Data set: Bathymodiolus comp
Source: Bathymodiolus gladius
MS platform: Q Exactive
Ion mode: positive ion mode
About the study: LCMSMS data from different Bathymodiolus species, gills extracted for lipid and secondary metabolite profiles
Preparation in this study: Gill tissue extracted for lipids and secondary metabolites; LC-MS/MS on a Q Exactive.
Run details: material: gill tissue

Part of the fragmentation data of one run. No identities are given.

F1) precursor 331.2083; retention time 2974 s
strong (>30%): 269.2666 331.2087
medium (5-30%): 98.9845 258.8770 268.2634 270.2695 284.8561 302.8666
weak (<5%): 67.0301 176.9893 178.8654 240.8662 259.8793 303.8679

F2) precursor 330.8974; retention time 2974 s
strong (>30%): 269.2664
medium (5-30%): 98.9845 258.8768 268.2630 270.2697 284.8558 302.8665
weak (<5%): 176.9892 178.8660 240.8659 257.8799 301.8697

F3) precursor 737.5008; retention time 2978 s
strong (>30%): 737.5099
medium (5-30%): 90.9771
weak (<5%): 59.0498 254.0555 387.9141 709.5488

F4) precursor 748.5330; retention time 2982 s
strong (>30%): 748.5331
medium (5-30%): 90.9771
weak (<5%): 59.0500 89.0604 159.1739 258.1122 268.2284 460.5150 574.3907

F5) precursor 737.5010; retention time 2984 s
strong (>30%): 737.5072
medium (5-30%): 90.9768
weak (<5%): 59.0497 96.1059 102.9356 142.0637 579.5418 605.9883 611.4629

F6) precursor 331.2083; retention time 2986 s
strong (>30%): 269.2666 331.2087
medium (5-30%): 98.9845 258.8770 268.2633 270.2694 284.8560 302.8668
weak (<5%): 176.9889 178.8660 240.8663 259.8774 303.8675

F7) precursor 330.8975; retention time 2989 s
strong (>30%): 269.2666
medium (5-30%): 98.9845 258.8769 268.2633 270.2699 284.8557 302.8667
weak (<5%): 176.9891 178.8662 240.8664 257.8807 301.8697

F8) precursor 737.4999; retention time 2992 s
strong (>30%): 737.5087
medium (5-30%): 90.9772
weak (<5%): 59.0501 108.0199 136.8873 184.0730 205.1914 491.4970 694.8650

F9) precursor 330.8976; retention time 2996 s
strong (>30%): 269.2666
medium (5-30%): 98.9845 258.8771 268.2632 270.2697 284.8557 302.8668
weak (<5%): 178.8661 240.8661 257.8801 301.8701 303.8682

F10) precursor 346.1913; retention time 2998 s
strong (>30%): 284.2581 346.1914
medium (5-30%): 212.8715 255.1564 266.2473 270.8763 273.1674 274.8722 285.2614 287.1455 338.8002
weak (<5%): 57.0706 69.0704 71.0862 81.0703 83.0860 90.9771 95.0857 97.1014 109.1015 208.8771 210.8737 229.1049 253.0202 256.1608 272.8742 279.2327 343.1602

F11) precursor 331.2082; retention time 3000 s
strong (>30%): 269.2664 331.2085
medium (5-30%): 98.9845 258.8769 268.2631 270.2695 284.8558 302.8664
weak (<5%): 67.0679 176.9889 178.8664 240.8660 259.8773 303.8682

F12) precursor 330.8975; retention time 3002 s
strong (>30%): 269.2664
medium (5-30%): 98.9845 258.8768 268.2631 270.2696 284.8557 302.8665
weak (<5%): 178.8656 240.8660 257.8796 301.8698 303.8669

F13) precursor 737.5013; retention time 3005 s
strong (>30%): 737.5051
medium (5-30%): 90.9771
weak (<5%): 59.0499 79.0744 133.0868 138.1106 184.0736 457.2992 527.2181

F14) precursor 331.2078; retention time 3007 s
strong (>30%): 269.2664 331.2085
medium (5-30%): 98.9845 258.8769 268.2631 270.2693 284.8558 302.8666
weak (<5%): 176.9894 178.8659 240.8665 259.8781 303.8678

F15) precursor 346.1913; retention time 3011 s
strong (>30%): 284.2581 346.1915
medium (5-30%): 69.0704 255.1560 266.2477 270.8763 273.1677 274.8710 285.2613 287.1458 338.7996
weak (<5%): 57.0705 81.0702 83.0860 90.9769 95.0859 97.1014 109.1013 111.1168 121.1009 208.8765 210.8746 212.8711 229.1050 230.8823 253.0198 272.8731 343.1606

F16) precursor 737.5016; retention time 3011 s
strong (>30%): 737.5060
medium (5-30%): 90.9770
weak (<5%): 58.0704 59.0499 184.0730 613.7372

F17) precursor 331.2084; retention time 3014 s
strong (>30%): 269.2665 331.2085
medium (5-30%): 98.9845 258.8768 268.2630 270.2696 284.8559 302.8665
weak (<5%): 176.9892 178.8660 240.8665 259.8769 303.8669

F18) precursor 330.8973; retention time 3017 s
strong (>30%): 269.2665
medium (5-30%): 98.9845 258.8768 268.2631 270.2694 284.8558 302.8666
weak (<5%): 240.8657 257.8800 301.8697 303.8684

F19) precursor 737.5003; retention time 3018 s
strong (>30%): 737.5051
medium (5-30%): 67.0629 90.9771
weak (<5%): 59.0497 154.0639 184.0738 339.7630 416.4033 519.9126 624.9809 644.2598

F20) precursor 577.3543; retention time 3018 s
strong (>30%): 577.3529
medium (5-30%): 90.9766 497.2744
weak (<5%): 54.0236 56.9455 57.0701 80.9481 109.1286 135.1678 166.9187 167.8414 272.8718 294.2443 300.8658 302.8659 395.1328 487.3210 505.3243

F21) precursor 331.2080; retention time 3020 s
strong (>30%): 269.2665 331.2086
medium (5-30%): 98.9845 258.8769 268.2631 270.2696 284.8557 302.8666
weak (<5%): 67.0696 176.9892 178.8659 240.8657 259.8768 285.8568 303.8669

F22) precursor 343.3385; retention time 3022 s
strong (>30%): 91.0578 93.0371 282.2428
medium (5-30%): 57.0706 73.0475 75.0266 77.0423 79.0215 97.1014 105.0734 119.0886 208.8765 243.0838 270.8761 274.8722 282.2780 283.2458 333.2478
weak (<5%): 59.0318 61.0113 67.0548 69.0705 71.0862 81.0706 83.0860 111.1174 133.1046 329.3230

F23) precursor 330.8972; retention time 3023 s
strong (>30%): 269.2665
medium (5-30%): 98.9845 258.8769 268.2632 270.2697 284.8559 302.8667
weak (<5%): 176.9888 178.8662 240.8659 257.8795 301.8699 303.8681

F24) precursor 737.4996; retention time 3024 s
strong (>30%): 737.5061
medium (5-30%): 90.9772
weak (<5%): 135.8190 165.9483 184.0734 523.1973 551.2438

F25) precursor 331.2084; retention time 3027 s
strong (>30%): 269.2665 331.2086
medium (5-30%): 98.9845 258.8769 268.2631 270.2695 284.8560 302.8666
weak (<5%): 176.9892 178.8659 240.8660 259.8765 303.8675

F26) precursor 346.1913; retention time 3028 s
strong (>30%): 284.2582 346.1918
medium (5-30%): 212.8709 255.1565 266.2477 270.8762 272.8745 273.1668 274.8719 285.2613 287.1447 338.8001 343.1627
weak (<5%): 57.0705 59.0498 67.0703 69.0706 81.0704 83.0858 90.9770 95.0858 97.1015 109.1015 208.8772 210.8732 229.1048 253.0193 273.8756

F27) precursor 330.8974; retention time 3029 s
strong (>30%): 269.2665
medium (5-30%): 98.9845 258.8770 268.2632 270.2698 284.8563 302.8666
weak (<5%): 176.9891 178.8659 240.8664 257.8808 301.8699 303.8672

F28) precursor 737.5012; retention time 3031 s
strong (>30%): 737.5049
medium (5-30%): 90.9771 184.0734
weak (<5%): 59.0499 238.2328

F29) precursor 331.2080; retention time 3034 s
strong (>30%): 269.2666 331.2087
medium (5-30%): 98.9845 258.8770 268.2632 270.2697 284.8560 302.8668
weak (<5%): 176.9897 178.8664 240.8661 259.8767 303.8672

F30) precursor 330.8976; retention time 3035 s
strong (>30%): 269.2665
medium (5-30%): 98.9845 258.8770 268.2632 270.2694 284.8557 302.8664
weak (<5%): 178.8656 240.8659 257.8800 259.8779 301.8692 303.8680

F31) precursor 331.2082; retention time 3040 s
strong (>30%): 269.2665 331.2086
medium (5-30%): 98.9845 258.8769 268.2632 270.2697 284.8556 302.8668
weak (<5%): 174.9923 176.9893 178.8656 240.8662 259.8768 303.8682

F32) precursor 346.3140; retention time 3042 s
strong (>30%): 284.2579 285.2613
medium (5-30%): 210.8732 212.8714 266.2479 270.8764 272.8732 274.8720 338.8003
weak (<5%): 57.0705 69.0704 81.0703 83.0859 89.0600 90.9769 95.0857 97.1015 98.9845 109.1014 126.9370 208.8765 235.0088 253.0195 258.8758 267.2506 276.8005 279.2319 343.1609

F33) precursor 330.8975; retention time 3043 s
strong (>30%): 269.2665
medium (5-30%): 98.9845 258.8771 268.2633 270.2696 284.8559 302.8667
weak (<5%): 176.9888 178.8661 240.8665 257.8807 301.8691 303.8685

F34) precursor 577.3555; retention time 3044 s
strong (>30%): 577.3525
medium (5-30%): 90.9767 497.2788
weak (<5%): 66.0462 87.0161 91.0567 93.0233 103.8490 104.0549 272.8727 290.2433 302.8654 322.2065 487.3236 489.4405

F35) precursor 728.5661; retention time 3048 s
strong (>30%): 184.0732 262.2528
medium (5-30%): 90.9770 250.2525 263.2562 280.2626
weak (<5%): 53.0791 55.0552 59.0498 83.0858 86.0968 97.0290 185.0758 227.1289 231.8923 268.2624 286.2733 337.7044 356.8863 406.7027 420.8073 530.4891 698.4748

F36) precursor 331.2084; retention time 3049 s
strong (>30%): 269.2665 331.2086
medium (5-30%): 98.9845 258.8770 268.2633 270.2695 284.8560 302.8667
weak (<5%): 174.9921 176.9882 178.8665 240.8667 259.8786 303.8683

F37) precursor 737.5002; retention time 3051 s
strong (>30%): 737.5027
medium (5-30%): 90.9769
weak (<5%): 56.0668 59.0497 84.9690 184.0729 585.3265 701.1971

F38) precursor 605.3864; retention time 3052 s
strong (>30%): 605.3865
medium (5-30%): 90.9768
weak (<5%): 80.9484 121.0688 362.7818 364.7793 516.0853 568.7251

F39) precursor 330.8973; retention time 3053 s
strong (>30%): 269.2666
medium (5-30%): 98.9845 258.8770 268.2632 270.2697 284.8562 302.8667
weak (<5%): 176.9894 178.8658 240.8660 257.8803 301.8704 303.8677

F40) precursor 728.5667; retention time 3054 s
strong (>30%): 184.0733 262.2527
medium (5-30%): 90.9770 121.1015 250.2525 263.2569 280.2629 530.4938
weak (<5%): 59.0499 60.0452 67.0549 79.0549 81.0701 86.0968 95.0861 105.0704 119.0855 122.1176 133.1011 135.1167 163.8585 170.0102 245.2262 286.2741 532.5069 712.0565

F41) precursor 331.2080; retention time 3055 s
strong (>30%): 269.2665 331.2086
medium (5-30%): 98.9845 258.8768 268.2631 270.2697 284.8559 302.8666
weak (<5%): 67.0696 174.9926 176.9891 178.8662 240.8660 259.8767 303.8670

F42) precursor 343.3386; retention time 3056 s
strong (>30%): 91.0578 93.0371 282.2428
medium (5-30%): 57.0707 73.0474 75.0267 77.0422 79.0215 97.1015 105.0734 119.0889 133.1041 208.8769 243.0833 270.8759 274.8723 282.2782 283.2462 333.2498
weak (<5%): 59.0318 61.0111 71.0862 81.0704 83.0861 95.0860 111.1169 161.1351 329.3237

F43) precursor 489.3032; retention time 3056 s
strong (>30%): 489.2999
weak (<5%): 67.0875 86.0965 90.9767 270.8771 272.8717 326.8092 334.8058 336.8024 338.7989 340.7962 352.7945 360.7839 362.7825 364.7772 366.7762 383.2109 409.2279 429.2853 431.1767

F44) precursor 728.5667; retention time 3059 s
strong (>30%): 184.0732 262.2526
medium (5-30%): 250.2523 263.2565 280.2629 530.4921
weak (<5%): 56.0501 59.0498 69.0705 81.0705 86.0968 90.9770 95.0857 109.1014 121.1012 133.1005 135.1167 147.1168 185.0770 245.2247 286.2740 518.4961 548.4988

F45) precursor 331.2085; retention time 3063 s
strong (>30%): 269.2666 331.2087
medium (5-30%): 98.9845 258.8769 268.2632 270.2696 284.8559 302.8667
weak (<5%): 67.0675 176.9890 178.8658 240.8662 259.8776 303.8688

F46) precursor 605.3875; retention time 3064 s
strong (>30%): 605.3874
weak (<5%): 71.0900 90.9769 168.1204 293.2087 343.1787 364.7781 390.7706

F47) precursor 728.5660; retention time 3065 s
strong (>30%): 184.0732 262.2526
medium (5-30%): 66.8974 250.2526 280.2619 530.4926
weak (<5%): 52.9566 56.0502 57.0340 59.0498 60.0448 60.0815 67.0550 69.9829 81.0706 83.0862 86.0969 90.9770 95.0863 121.1011 185.0779 256.1813 263.2573 286.2730 397.0472 432.2036 514.1904

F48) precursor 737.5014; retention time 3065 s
strong (>30%): 737.5037
medium (5-30%): 90.9771
weak (<5%): 59.0499 68.9196 80.9487 111.1162 184.0740

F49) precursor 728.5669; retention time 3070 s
strong (>30%): 184.0733 262.2527
medium (5-30%): 250.2531
weak (<5%): 56.0502 59.0498 60.0813 86.0970 90.9771 97.1016 135.1166 245.2272 263.2570 280.2636 286.2737 518.4957 530.4940

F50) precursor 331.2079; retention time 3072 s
strong (>30%): 269.2666 331.2087
medium (5-30%): 98.9846 258.8768 268.2633 270.2698 284.8561 302.8667
weak (<5%): 67.0720 176.9896 178.8658 240.8661 259.8784 303.8674

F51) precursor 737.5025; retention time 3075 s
strong (>30%): 737.5037
medium (5-30%): 90.9770
weak (<5%): 59.0499 80.9485 184.0736 404.3376 424.9872 663.9111
